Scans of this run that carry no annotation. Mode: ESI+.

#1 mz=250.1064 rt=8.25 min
101.0599=8.3%
122.0599=14.0%
134.0963=13.6%
150.1101=9.0%
158.0960=8.9%
176.1067=54.2%
189.0733=10.2%
204.1017=100.0%
222.1119=48.2%
232.0972=10.5%

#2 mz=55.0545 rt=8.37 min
51.0232=1.8%
53.0025=17.5%
53.0389=35.1%
55.0545=100.0%

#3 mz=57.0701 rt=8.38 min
53.0025=100.0%

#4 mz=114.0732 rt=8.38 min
68.0494=3.4%
72.0808=5.0%
72.9371=100.0%
73.0467=12.0%
90.9476=68.7%
91.0572=51.4%
108.9582=17.9%

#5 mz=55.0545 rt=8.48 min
51.0233=2.7%
53.0025=15.5%
53.0389=38.7%
55.0545=100.0%

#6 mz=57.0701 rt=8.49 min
53.0025=100.0%
55.0544=19.4%

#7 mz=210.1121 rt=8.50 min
55.0544=5.3%
101.0598=11.5%
110.0600=16.9%
124.0867=4.0%
140.0342=4.9%
164.0710=4.4%
164.1064=7.9%
192.0650=3.4%
192.0995=5.5%
210.1104=100.0%

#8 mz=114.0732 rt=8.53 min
68.0495=4.2%
72.0808=10.9%
72.9371=100.0%
73.0467=14.3%
90.9476=61.3%
91.0572=56.2%
108.9581=16.6%

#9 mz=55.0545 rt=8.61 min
51.0234=1.1%
53.0025=18.2%
53.0389=37.8%
55.0545=100.0%

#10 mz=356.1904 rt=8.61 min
103.0388=100.0%
103.0752=22.6%
130.0861=38.8%
131.0898=15.6%
140.0701=19.4%
147.0653=17.7%
191.0914=24.3%
235.1176=15.3%
265.1275=91.7%
311.1334=28.2%

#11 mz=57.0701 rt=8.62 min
53.0026=100.0%

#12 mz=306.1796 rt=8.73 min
132.0653=6.5%
207.1124=100.0%
210.1486=5.5%
228.1585=17.7%
246.1696=42.5%
252.1587=8.1%
260.0908=5.5%
270.1696=10.5%
288.1255=9.7%
288.1794=11.9%

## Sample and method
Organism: Homo sapiens
Method: LC-MS/MS positive, data-dependent MS2 setting IE2
Treatment: vegan diet
Extract: wet
Material: stool
Dataset: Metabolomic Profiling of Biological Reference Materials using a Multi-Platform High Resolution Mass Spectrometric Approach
